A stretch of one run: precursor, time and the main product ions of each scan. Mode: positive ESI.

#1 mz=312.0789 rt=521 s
Peak m/z	Int.
103.0504	0.06
117.0564	0.09
118.0593	0.05
154.0653	0.06
158.0588	0.05
247.0654	0.06
264.0752	0.25
265.0821	1.00
266.0974	0.20
278.0880	0.05
293.0837	0.07
295.0863	0.07
310.0949	0.56
312.0814	0.62

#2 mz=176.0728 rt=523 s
Peak m/z	Int.
91.0502	0.07
102.0432	0.11
103.0513	0.55
104.0549	0.08
117.0557	0.07
118.0641	0.35
119.0644	0.06
128.0447	0.04
129.0527	0.04
130.0636	1.00
131.0677	0.15

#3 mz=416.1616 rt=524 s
Peak m/z	Int.
108.0519	0.04
130.0700	0.03
137.0227	0.09
249.0923	0.03
282.1826	0.11
308.1137	1.00
309.1156	0.26
310.1260	0.04
368.0958	0.03
372.2054	0.24
373.1841	0.05
398.1448	0.08

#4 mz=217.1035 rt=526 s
Peak m/z	Int.
91.0496	0.04
100.0357	0.10
102.0421	0.03
103.0514	0.41
104.0530	0.04
117.0550	0.06
118.0635	0.71
119.0661	0.08
128.0491	0.03
130.0638	1.00
131.0672	0.10
157.0765	0.10
158.0637	0.04

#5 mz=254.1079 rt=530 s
Peak m/z	Int.
91.0503	0.06
100.0733	0.21
103.0656	0.09
104.0491	0.09
106.0368	0.37
108.0557	0.10
115.0515	0.40
116.0506	0.12
128.0526	0.07
130.0626	0.24
142.0615	0.07
176.0562	0.08
252.0775	0.09
254.1068	1.00

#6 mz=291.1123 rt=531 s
Peak m/z	Int.
91.0356	0.11
95.0778	0.11
103.0478	0.19
108.0511	0.13
120.0786	0.14
162.0609	0.13
162.1388	0.13
180.0787	0.13
258.0866	0.21
262.0575	0.16
273.0816	0.14
274.1162	0.19
277.9941	0.26
291.1119	1.00

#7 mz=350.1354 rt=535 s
Peak m/z	Int.
130.0678	0.14
229.0985	0.13
272.1012	0.72
273.1015	0.14
290.0972	0.16
291.1112	0.89
303.1115	0.71
304.0175	0.18
308.1171	0.11
319.0518	0.06
321.1222	0.27
335.1367	0.33
348.1505	0.09
350.1307	1.00

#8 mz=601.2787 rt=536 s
Peak m/z	Int.
122.0749	0.05
123.0743	0.07
249.1350	0.06
254.0999	0.06
291.1136	0.09
292.0964	0.11
303.1068	0.10
353.1497	1.00
354.1501	0.36
356.1345	0.06
357.9864	0.16
358.1104	0.05
386.1263	0.06
474.1093	0.07

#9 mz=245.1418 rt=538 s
Peak m/z	Int.
91.0497	0.03
98.0549	0.29
103.0516	0.46
104.0550	0.04
112.0252	0.03
120.0799	1.00
121.0820	0.11
125.0691	0.04
137.0695	0.03
153.0660	0.06
154.0740	0.16

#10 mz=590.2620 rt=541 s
Peak m/z	Int.
112.1099	0.03
130.0619	0.03
137.0209	0.05
282.1778	0.03
296.1400	0.02
309.0929	0.05
317.0595	0.02
345.0374	0.03
350.1339	0.20
375.1296	0.03
418.1932	0.07
419.1878	0.02
473.2041	0.03
590.2598	1.00

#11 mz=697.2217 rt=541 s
Peak m/z	Int.
287.0820	0.06
305.0914	0.20
306.0950	0.04
315.1127	0.09
333.1226	0.44
334.1256	0.12
350.1352	0.05
421.2184	0.05
635.2152	1.00
636.2179	0.43
637.2142	0.11
697.2173	0.12

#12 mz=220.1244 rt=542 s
Peak m/z	Int.
97.0530	0.04
98.0254	0.06
103.0495	0.05
108.0185	0.33
109.0268	0.04
110.0353	0.05
118.0610	0.05
119.0333	0.08
125.0445	0.22
135.0331	0.04
136.0578	0.06
152.0565	1.00
153.0533	0.12
164.0544	0.29

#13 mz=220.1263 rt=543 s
Peak m/z	Int.
94.0425	0.04
97.0499	0.12
98.0317	0.11
103.0505	0.04
107.0352	0.06
108.0184	0.49
124.0579	0.06
125.0465	0.21
135.0316	0.05
136.0607	0.06
152.0564	1.00
153.0521	0.09
164.0546	0.36
165.0695	0.05

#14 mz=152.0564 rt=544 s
Peak m/z	Int.
91.0513	0.13
94.0352	0.14
105.0316	0.46
107.0423	0.17
109.0121	0.62
109.1332	0.03
110.0143	1.00
111.0228	0.21
125.0351	0.09
125.1142	0.04
126.0836	0.06
138.0563	0.10

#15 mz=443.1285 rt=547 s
Peak m/z	Int.
94.9925	0.02
97.0093	0.11
111.0285	0.02
125.0041	0.04
127.0194	0.10
128.0236	0.03
155.0157	0.07
243.0349	0.06
275.0650	0.04
276.0627	0.02
292.9981	0.03
411.0959	0.02
441.1666	0.03
443.1255	1.00

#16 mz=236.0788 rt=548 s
Peak m/z	Int.
103.0470	0.29
107.0459	0.65
112.0731	0.77
115.0514	1.00
116.0418	0.36
117.0618	0.73
118.0621	0.50
121.0670	0.47
130.0529	0.39
133.0846	0.33
141.0678	0.30
152.0553	0.80
158.0724	0.28
165.0712	0.69

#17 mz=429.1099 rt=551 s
Peak m/z	Int.
120.0413	0.08
130.0559	0.07
276.0913	0.05
279.1128	0.08
296.1088	0.05
323.1233	0.06
324.1126	0.06
354.1221	0.06
369.1069	0.07
409.1600	0.08
411.1046	0.06
426.8927	0.06
427.1425	0.51
429.1090	1.00

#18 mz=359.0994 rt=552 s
Peak m/z	Int.
109.0633	0.05
113.0125	0.07
122.0755	0.04
123.0792	0.72
156.0571	0.15
284.0925	0.06
285.0970	0.03
289.9984	0.03
312.1073	0.04
313.1065	0.03
316.0264	0.04
344.0750	0.03
357.1066	0.07
359.0997	1.00

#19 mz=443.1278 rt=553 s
Peak m/z	Int.
94.9922	0.04
97.0043	0.17
111.0242	0.04
111.9979	0.04
123.0704	0.04
127.0251	0.07
155.0145	0.07
164.0916	0.04
243.0194	0.06
276.9986	0.08
278.0013	0.12
278.9964	0.15
441.1505	0.08
443.1269	1.00

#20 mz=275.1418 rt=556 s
Peak m/z	Int.
91.0461	0.12
95.0074	0.11
97.0057	0.18
100.0685	0.12
100.9993	0.34
103.0491	1.00
104.0496	0.12
110.0524	0.18
112.0487	0.15
115.0504	0.12
120.0790	0.75
128.0594	0.28
155.0133	0.18
273.1678	0.88

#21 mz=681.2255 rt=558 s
Peak m/z	Int.
130.0671	0.10
279.0907	0.14
284.1370	0.25
312.1134	0.18
347.1249	0.10
381.1343	0.16
396.1419	0.11
397.1189	0.17
399.1258	0.14
400.1314	0.13
619.2242	0.99
620.2252	0.28
663.2152	1.00
664.2178	0.35

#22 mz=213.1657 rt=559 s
Peak m/z	Int.
100.0688	0.52
110.1168	0.08
112.0670	0.10
113.0356	0.14
114.0304	0.09
114.0892	0.61
115.0697	0.13
130.0577	0.09
140.0473	0.15
140.1442	1.00
141.1427	0.15
158.0306	0.08
169.0713	0.09
185.1767	0.10

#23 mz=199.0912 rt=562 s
Peak m/z	Int.
95.0810	0.19
102.0597	0.23
104.0482	0.24
110.0675	0.21
117.0465	0.67
118.0597	0.90
127.0338	0.26
128.0600	1.00
129.0410	0.68
130.0659	0.77
135.0149	0.19
140.0515	0.34
154.0666	0.29
171.1115	0.24

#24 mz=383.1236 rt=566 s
Peak m/z	Int.
130.0690	0.46
131.0659	0.28
146.0610	0.91
277.0934	0.48
308.1107	0.35
318.0946	0.26
319.1085	1.00
320.1193	0.34
323.1220	0.29
325.1447	0.31
336.0984	0.44
337.0696	0.28
366.1110	0.31
381.1166	0.51

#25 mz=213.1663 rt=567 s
Peak m/z	Int.
96.0768	0.07
98.0881	0.15
100.0728	0.36
108.0894	0.08
109.0938	0.05
110.0935	0.07
112.0722	0.12
113.0319	0.32
114.0881	0.95
126.0953	0.05
140.1423	1.00
141.1434	0.19
168.1402	0.09
185.1580	0.11

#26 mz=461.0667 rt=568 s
Peak m/z	Int.
169.0754	0.05
274.9837	0.07
284.0923	0.04
292.9970	1.00
293.9988	0.15
294.9929	0.11
428.0352	0.04
446.0475	0.04
461.0646	0.43

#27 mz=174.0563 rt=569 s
Peak m/z	Int.
91.0522	1.00
92.0566	0.47
100.0180	0.52
102.0368	0.44
103.0517	0.23
112.0182	0.40
117.0468	0.44
118.0572	0.90
128.0504	0.59
129.0373	0.80
132.0423	0.51
146.0557	0.27

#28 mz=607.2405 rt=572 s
Peak m/z	Int.
110.0919	0.22
263.1358	0.17
271.0702	0.15
273.0957	0.17
284.1205	0.46
287.0836	0.16
316.1559	0.15
327.1071	0.26
328.1079	0.15
330.1360	0.18
367.1255	0.15
384.1539	0.21
605.2791	0.25
607.2433	1.00

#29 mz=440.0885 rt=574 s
Peak m/z	Int.
96.0409	0.03
97.0044	0.09
111.0278	0.03
121.0466	0.09
122.0681	0.03
123.0589	0.03
164.0938	0.39
275.0570	0.07
277.0020	0.20
278.9958	0.03
411.1010	0.06
425.0621	0.17
438.1091	0.03
440.0832	1.00

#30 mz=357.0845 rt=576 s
Peak m/z	Int.
122.0686	0.03
123.0758	0.09
249.1110	0.05
267.0706	0.07
277.1115	0.03
281.0848	0.37
282.0923	0.82
283.0927	0.16
309.0883	0.04
310.0902	0.09
329.0875	0.24
330.0867	0.05
331.0811	0.03
357.0839	1.00

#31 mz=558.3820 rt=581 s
Peak m/z	Int.
280.0764	0.02
291.0994	0.04
300.1081	0.02
301.0809	0.02
303.1087	0.03
318.1148	0.07
338.1103	0.03
353.1477	0.17
354.1466	0.06
356.1034	0.02
396.3387	0.03
490.1575	0.02
556.2079	0.05
558.3751	1.00

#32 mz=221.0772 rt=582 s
Peak m/z	Int.
91.0574	0.08
93.0613	0.10
106.0602	0.09
113.0334	0.26
115.0518	1.00
116.0501	0.23
130.0598	0.14
131.0630	0.08
132.0661	0.09
139.0543	0.28
140.0460	0.78
142.0626	0.09
167.0639	0.09
169.0713	0.10

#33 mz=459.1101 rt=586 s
Peak m/z	Int.
97.0086	0.04
259.0079	0.05
292.9995	0.10
293.0898	0.08
299.1232	0.04
305.1178	0.06
331.1046	0.11
397.0848	0.05
412.1068	0.05
439.1333	0.04
442.1141	0.03
446.0403	0.04
457.1610	0.06
459.1068	1.00

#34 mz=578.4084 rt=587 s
Peak m/z	Int.
98.0909	0.05
293.0990	0.05
576.3898	0.94
578.4028	1.00

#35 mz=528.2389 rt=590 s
Peak m/z	Int.
130.0645	1.00
131.0681	0.07
172.0878	0.13
243.0882	0.12
244.0880	0.03
284.1340	0.04
286.1545	0.82
287.1580	0.14

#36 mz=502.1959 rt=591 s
Peak m/z	Int.
110.0538	0.05
118.0581	0.05
130.0664	0.08
145.0741	0.06
146.0745	0.07
172.0844	0.46
173.0880	0.05
198.0634	0.09
216.0724	0.10
243.0869	1.00
244.0934	0.17
245.0946	0.04
261.0852	0.07
311.0732	0.05

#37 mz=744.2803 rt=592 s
Peak m/z	Int.
281.0783	0.34
284.1421	0.31
289.0913	0.30
292.0732	0.33
299.0262	0.37
318.1176	0.37
368.0694	0.29
383.1019	0.87
434.0895	0.39
485.1254	0.30
486.1242	0.28
503.1684	0.30
512.2065	1.00
742.2496	0.34

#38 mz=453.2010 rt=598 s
Peak m/z	Int.
266.0885	0.10
289.0980	0.07
290.1022	0.08
302.0962	0.07
303.1143	0.15
315.1100	0.19
390.1567	0.15
391.1646	0.11
403.1580	0.26
404.1597	0.07
418.9777	0.09
435.1857	0.36
436.1844	0.08
453.1982	1.00

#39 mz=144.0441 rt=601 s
Peak m/z	Int.
89.0347	0.07
91.0480	0.35
113.0290	0.32
115.0545	0.07
117.0471	0.34
118.0626	1.00
129.8976	0.03

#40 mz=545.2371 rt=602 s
Peak m/z	Int.
264.0672	0.03
266.0891	0.03
282.0763	0.03
321.1230	0.06
322.1151	0.02
347.1589	0.03
399.0992	0.04
400.0829	0.12
401.0817	0.03
418.0854	0.03
457.1466	0.02
458.1378	0.02
543.2130	0.03
545.2361	1.00

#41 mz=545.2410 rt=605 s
Peak m/z	Int.
266.0843	0.03
267.0898	0.03
276.9991	0.04
282.0700	0.08
282.1783	0.09
321.1276	0.07
331.1357	0.04
399.0875	0.03
400.0796	0.15
401.0856	0.03
430.1930	0.04
457.1398	0.03
543.2150	0.17
545.2350	1.00

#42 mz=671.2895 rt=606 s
Peak m/z	Int.
160.0759	0.05
271.0916	0.07
285.1010	0.03
291.1062	0.03
301.1232	0.04
303.1124	0.05
315.1059	0.03
317.1266	0.04
323.1013	0.03
331.1411	0.04
332.1151	0.03
349.1525	0.13
448.1616	0.04
671.2866	1.00

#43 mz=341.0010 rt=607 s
Peak m/z	Int.
97.0060	0.03
277.0013	1.00
278.0037	0.16
278.9975	0.15

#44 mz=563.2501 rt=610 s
Peak m/z	Int.
112.1079	0.04
120.0869	0.02
137.0216	0.08
275.1072	0.02
276.9955	0.04
280.0673	0.02
282.0730	0.07
282.1799	0.03
293.1315	0.04
314.1524	0.03
395.0285	0.03
545.2344	0.02
561.2245	0.19
563.2440	1.00

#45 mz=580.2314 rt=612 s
Peak m/z	Int.
112.1106	0.07
137.0240	0.16
382.2096	0.07
518.2280	1.00
519.2307	0.35
520.2354	0.06
562.2154	0.03

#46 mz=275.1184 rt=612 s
Peak m/z	Int.
91.0490	0.01
103.0510	0.13
104.0551	0.02
115.0597	0.01
117.0556	0.02
130.0633	0.04
146.0574	0.01
154.0635	0.02
255.1020	0.02
256.0987	0.05
257.1100	0.03
261.0818	0.01
273.1085	0.01
275.1170	1.00

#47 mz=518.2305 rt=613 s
Peak m/z	Int.
282.1944	0.26
285.0879	0.32
293.1233	1.00
301.1094	0.41
319.0830	0.26
349.0927	0.24
355.1093	0.23
360.1293	0.25
367.1482	0.28
369.0847	0.30
397.0654	0.29
424.0543	0.27
502.1725	0.24
516.1824	0.51

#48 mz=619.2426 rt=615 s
Peak m/z	Int.
112.1109	0.16
129.1364	0.08
137.0226	0.56
138.0249	0.05
194.0837	0.04
305.0914	0.04
347.1387	0.04
421.2214	0.03
557.2393	1.00
558.2414	0.49
559.2445	0.10

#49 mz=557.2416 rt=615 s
Peak m/z	Int.
112.1091	0.04
137.0225	0.08
265.1499	0.03
287.0960	0.06
293.1009	0.05
301.1331	0.03
303.1035	0.03
305.0885	0.04
314.1121	0.03
347.1150	0.04
421.2252	0.04
423.1045	0.05
494.2235	0.03
557.2369	1.00

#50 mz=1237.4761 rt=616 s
Peak m/z	Int.
557.2374	1.00
558.2407	0.36
559.2396	0.06
619.2385	0.73
620.2429	0.27
621.2435	0.06

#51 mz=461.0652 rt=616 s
Peak m/z	Int.
169.0771	0.10
259.9635	0.17
260.9697	0.06
274.9853	0.12
277.9717	0.10
292.9957	1.00
293.9985	0.12
294.9945	0.11
446.0448	0.04
461.0645	0.39

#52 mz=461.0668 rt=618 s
Peak m/z	Int.
169.0753	0.10
259.9628	0.16
260.9680	0.04
262.9511	0.05
274.9860	0.12
277.9731	0.11
292.9965	1.00
294.0001	0.13
294.9948	0.14
446.0422	0.08
461.0667	0.32

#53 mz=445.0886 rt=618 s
Peak m/z	Int.
98.9910	0.01
118.9966	0.01
140.9969	0.01
169.0775	0.04
243.9832	0.01
259.0080	0.16
260.0108	0.02
261.0045	0.02
277.0197	0.03
385.0693	0.01
397.0780	0.02
398.0936	0.01
443.1638	0.01
445.0872	1.00

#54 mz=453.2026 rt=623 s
Peak m/z	Int.
119.0481	0.03
261.1010	0.05
303.1093	0.06
307.1628	0.13
319.1289	0.03
353.1519	0.02
391.1614	0.18
392.1607	0.05
403.1595	0.03
408.1674	0.03
421.1788	0.04
435.1877	0.07
451.1815	0.04
453.1997	1.00

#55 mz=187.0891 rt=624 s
Peak m/z	Int.
91.0504	0.83
102.0419	0.32
103.0552	0.37
104.0476	0.31
105.0628	0.39
107.0468	0.25
115.0556	0.49
116.0537	0.37
117.0560	0.87
118.0522	0.35
119.0454	1.00
120.0392	1.00
132.0770	0.21
187.0852	0.83

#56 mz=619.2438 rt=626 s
Peak m/z	Int.
137.0217	0.08
287.0829	0.12
288.0861	0.03
305.0928	0.25
306.0958	0.06
315.1122	0.12
333.1234	0.28
334.1262	0.06
421.2221	0.04
557.2395	1.00
558.2430	0.45
559.2463	0.09
619.2410	0.04

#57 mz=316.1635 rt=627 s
Peak m/z	Int.
103.0509	0.05
118.0549	0.05
120.0489	0.05
130.0628	0.20
132.0473	0.07
157.0732	0.09
269.1123	0.05
270.1567	0.27
271.1641	0.08
272.1155	0.07
273.0974	0.05
288.1710	0.10
298.1555	1.00
299.1548	0.16

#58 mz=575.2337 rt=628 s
Peak m/z	Int.
108.0452	0.13
263.0782	1.00
264.0786	0.10
275.1054	0.09
277.0926	0.10
279.0943	0.10
281.0978	0.21
299.1371	0.09
303.0922	0.13
355.1047	0.13
398.1387	0.23
558.3868	0.11
573.2287	0.90
575.2269	0.76

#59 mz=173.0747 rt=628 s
Peak m/z	Int.
98.9821	0.11
101.0481	0.05
102.0406	0.13
102.9670	0.05
103.0519	0.76
104.0561	0.24
114.0416	0.11
120.0462	0.06
123.0173	0.06
126.0507	0.08
129.1048	0.08
129.9115	0.06
130.0648	1.00
155.0538	0.11

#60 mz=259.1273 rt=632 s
Peak m/z	Int.
91.0497	0.37
92.0534	0.10
115.0558	0.22
117.0558	0.08
127.0529	0.18
128.0512	0.17
130.0654	0.13
141.0581	0.09
146.0574	0.16
154.0656	1.00
155.0619	0.41
181.0750	0.12
256.0963	0.12
257.1057	0.14

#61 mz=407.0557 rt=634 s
Peak m/z	Int.
103.0518	0.04
124.0174	0.03
243.9885	0.03
279.0931	0.05
325.0355	0.04
342.0463	0.19
343.0504	0.03
361.1224	0.04
389.0493	0.25
390.0565	0.04
391.0825	0.03
391.1705	0.04
405.1497	0.07
407.0566	1.00

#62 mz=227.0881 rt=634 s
Peak m/z	Int.
107.0816	0.06
113.0358	0.43
114.0380	0.11
115.0435	0.08
116.0460	0.07
128.0558	0.06
129.0371	0.05
138.0345	0.06
140.0475	1.00
141.0514	0.07
153.0665	0.06
154.0662	0.08
166.0549	0.05
185.0721	0.05

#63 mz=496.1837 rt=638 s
Peak m/z	Int.
115.0524	0.33
116.0456	0.18
137.0208	0.32
142.0648	1.00
143.0700	0.35
160.0772	0.48
188.0689	0.17
303.1116	0.26
307.1067	0.88
308.1076	0.50
309.1152	0.17
432.1671	0.17
478.1812	0.51
494.1576	0.23

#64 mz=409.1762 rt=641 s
Peak m/z	Int.
115.0517	0.12
117.0555	0.52
118.0602	0.09
142.0660	0.07
144.0762	0.07
145.0514	0.38
146.0548	0.08
158.0616	0.21
160.0763	0.29
317.1219	0.12
345.1194	0.08
377.1485	0.27
378.1535	0.06
409.1724	1.00

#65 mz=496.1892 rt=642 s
Peak m/z	Int.
115.0482	0.27
130.0657	0.21
132.0786	0.26
142.0686	0.82
160.0752	0.46
161.0759	0.16
188.0698	0.23
291.1139	0.20
303.1060	0.32
307.1041	1.00
308.1151	0.32
478.1659	0.63
479.1733	0.26
494.1593	0.16

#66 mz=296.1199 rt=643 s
Peak m/z	Int.
97.0072	0.18
109.0089	0.06
110.9917	0.08
115.0500	0.29
130.0613	0.08
258.9866	0.06
269.1100	0.13
276.9996	1.00
278.0052	0.18
278.0856	0.07
278.9987	0.19
280.0897	0.07
281.0915	0.20
294.1020	0.41

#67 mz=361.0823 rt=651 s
Peak m/z	Int.
98.0908	0.23
120.0382	0.12
132.0421	0.15
268.0654	0.12
271.0854	0.14
287.1210	0.14
299.0453	0.63
300.0481	0.46
314.0716	1.00
315.0717	0.95
317.0955	0.13
335.1058	0.12
343.1884	0.17
345.1059	0.16

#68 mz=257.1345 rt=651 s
Peak m/z	Int.
91.0514	0.44
95.0423	0.10
97.0592	0.10
99.0644	0.09
108.0724	0.10
112.0749	0.28
115.0660	0.09
117.0681	0.12
118.0570	0.10
137.0619	0.11
140.0665	1.00
141.9717	0.09
161.0848	0.09
169.0739	0.13

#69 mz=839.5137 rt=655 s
Peak m/z	Int.
560.3917	1.00
561.3973	0.99
562.3961	0.25
563.3963	0.04

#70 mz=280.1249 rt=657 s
Peak m/z	Int.
94.0383	0.22
96.9819	0.24
106.0376	0.44
107.0475	0.31
108.0488	1.00
121.0470	0.27
122.0564	0.26
133.0481	0.85
135.0741	0.23
149.0610	0.27
165.0227	0.28
262.1123	0.92
263.1086	0.32
280.1211	0.80

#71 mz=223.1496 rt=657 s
Peak m/z	Int.
91.0453	0.13
104.0465	0.14
110.0589	0.12
111.0540	0.10
115.0508	0.23
117.0559	1.00
118.0583	0.15
128.0444	0.19
130.0653	0.28
131.0690	0.13
132.0772	0.10
133.0788	0.09
167.1490	0.13
195.1456	0.14

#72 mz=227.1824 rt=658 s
Peak m/z	Int.
86.0891	0.18
92.0530	0.04
94.0621	0.07
97.0596	0.12
98.0933	0.65
99.0976	0.05
108.0855	0.05
109.0847	0.06
110.0734	0.04
113.0323	0.15
114.0879	1.00
115.0914	0.05
154.1570	0.32
199.1748	0.07

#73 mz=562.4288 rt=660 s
Peak m/z	Int.
98.0931	0.14
398.3410	0.06
560.3933	1.00

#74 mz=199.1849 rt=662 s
Peak m/z	Int.
91.0587	0.11
93.0360	0.11
97.0332	0.35
98.0858	0.10
103.0502	0.45
104.0566	0.09
105.0686	1.00
107.0447	0.07
107.9866	0.08
111.0426	0.08
115.0553	0.07
121.0711	0.13
143.0163	0.11
144.0764	0.09

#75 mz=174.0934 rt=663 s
Peak m/z	Int.
91.0476	1.00
96.0452	0.08
101.0611	0.29
130.0706	0.54
133.0673	0.25
134.0245	0.28

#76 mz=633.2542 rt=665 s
Peak m/z	Int.
275.0872	0.07
282.1716	0.09
303.0746	0.07
306.1046	0.09
328.1110	0.08
331.0786	0.09
348.0773	0.07
363.1096	0.11
391.1226	0.22
573.2399	0.06
615.2441	0.72
616.2515	0.30
617.2410	0.08
633.2510	1.00

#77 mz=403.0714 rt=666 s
Peak m/z	Int.
120.0426	0.11
265.0762	0.12
279.0582	0.11
280.0770	0.34
313.0557	1.00
315.0676	0.12
327.0733	0.27
328.0826	0.54
330.0720	0.12
342.1110	0.09
355.1251	0.10
384.1308	0.10
401.1290	0.13
401.3315	0.10

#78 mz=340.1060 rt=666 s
Peak m/z	Int.
116.0452	0.79
117.0573	0.70
128.0553	0.42
130.0621	0.64
259.0767	0.42
277.1241	0.53
291.1052	0.49
293.0812	0.64
303.0818	0.42
305.0745	0.84
321.1172	0.51
322.1371	0.41
323.1320	0.45
338.1362	1.00

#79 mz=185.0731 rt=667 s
Peak m/z	Int.
103.0526	0.65
104.0527	0.11
113.0364	1.00
114.0360	0.54
115.0499	0.37
116.0528	0.12
117.0580	0.13
129.0541	0.09
130.0605	0.52
132.0463	0.07
139.0378	0.14
140.0470	0.79
167.0612	0.08
185.0754	0.21

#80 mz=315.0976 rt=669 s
Peak m/z	Int.
116.0469	0.15
120.0409	0.03
124.0386	0.06
126.0512	0.08
142.0470	0.24
143.0512	0.03
297.0872	1.00
298.0946	0.14
299.0813	0.04

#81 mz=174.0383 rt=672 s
Peak m/z	Int.
102.0446	0.90
103.0485	1.00
104.0511	0.34
115.0395	0.26
116.0757	0.32
117.0615	0.20
129.0526	0.26
130.0761	0.41
144.9970	0.30
147.0242	0.33

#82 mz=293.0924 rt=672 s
Peak m/z	Int.
129.0685	0.01
260.0577	0.08
261.0626	0.02
262.1002	0.01
274.1152	0.01
275.0776	0.14
276.0900	0.01
277.0847	0.02
278.0763	0.03
291.2061	0.02
293.0909	1.00

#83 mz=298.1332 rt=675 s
Peak m/z	Int.
89.0398	0.03
103.0542	0.11
115.0526	0.11
130.0616	0.56
131.0711	0.04
142.0610	0.04
154.0646	0.07
169.0757	0.23
170.0699	0.04
181.0708	0.03
280.0695	0.02
281.1574	0.03
296.0980	0.05
298.1310	1.00

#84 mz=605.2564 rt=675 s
Peak m/z	Int.
112.0695	0.14
137.0199	0.09
273.0992	0.08
288.0967	0.08
291.1093	0.08
321.1190	0.18
324.0866	0.25
346.1447	0.10
352.1328	0.08
353.1468	0.42
571.2178	0.44
572.2216	0.22
573.2000	0.10
605.2542	1.00

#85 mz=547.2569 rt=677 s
Peak m/z	Int.
112.1080	0.03
130.0632	0.04
137.0211	0.05
266.0791	0.18
267.0830	0.03
282.1802	0.02
289.0934	0.02
293.0890	0.03
323.1360	0.07
324.1424	0.02
411.2339	0.02
418.1921	0.02
430.1909	0.04
547.2523	1.00

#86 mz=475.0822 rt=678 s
Peak m/z	Int.
97.0079	0.07
114.9838	0.04
125.0041	0.05
274.9827	0.06
307.0118	0.40
308.0137	0.08
309.0048	0.05
349.0600	0.07
369.0694	0.05
413.0669	0.08
428.0844	0.62
429.0844	0.11
430.0757	0.06
475.0782	1.00

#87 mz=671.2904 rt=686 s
Peak m/z	Int.
269.1008	0.04
271.0794	0.10
285.0976	0.07
301.1018	0.07
304.1071	0.04
317.1314	0.05
321.1201	0.07
323.1028	0.06
346.0830	0.05
349.1438	0.05
353.1468	0.10
414.3352	0.13
418.1854	0.04
671.2828	1.00

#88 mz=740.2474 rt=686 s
Peak m/z	Int.
282.1834	0.04
315.1087	0.04
320.0762	0.05
323.1179	0.04
345.0867	0.05
353.1479	0.05
399.0728	0.06
408.1774	0.04
414.3439	0.06
415.3383	0.04
418.1988	0.05
677.2684	0.04
738.2238	0.04
740.2402	1.00

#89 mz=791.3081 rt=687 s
Peak m/z	Int.
287.0785	0.10
305.0919	0.26
306.0986	0.09
315.1145	0.13
333.1211	0.95
334.1223	0.26
421.2226	0.10
471.1515	0.09
729.2982	1.00
730.3013	0.81
730.4838	0.08
731.3070	0.23
773.2900	0.18
774.2869	0.19

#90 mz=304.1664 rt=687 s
Peak m/z	Int.
94.0632	0.22
103.0553	0.37
117.0564	0.19
119.0472	0.21
120.0769	0.41
141.1044	0.25
259.0819	1.00
260.1401	0.20
261.1716	0.23
267.1496	0.22
272.0034	0.20
288.0554	0.22
302.0641	0.23
302.2160	0.60

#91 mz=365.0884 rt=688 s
Peak m/z	Int.
93.0402	0.08
116.0506	0.08
118.0364	0.05
120.0516	0.05
144.0431	0.23
145.0458	0.02
146.0317	0.04
303.0891	0.09
304.0947	0.02
321.0963	0.05
331.1053	0.02
347.0811	0.27
348.0835	0.07
365.0867	1.00

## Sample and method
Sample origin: Paracoccus homiensis
Acquired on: micrOTOF-Q II
Run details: medium: A1 liquid medium; extract: ethyl acetate; material: bacterial culture extract; method: C18 reverse phase, ESI positive, micrOTOF-Q II; insecticidal activity class: C
Title: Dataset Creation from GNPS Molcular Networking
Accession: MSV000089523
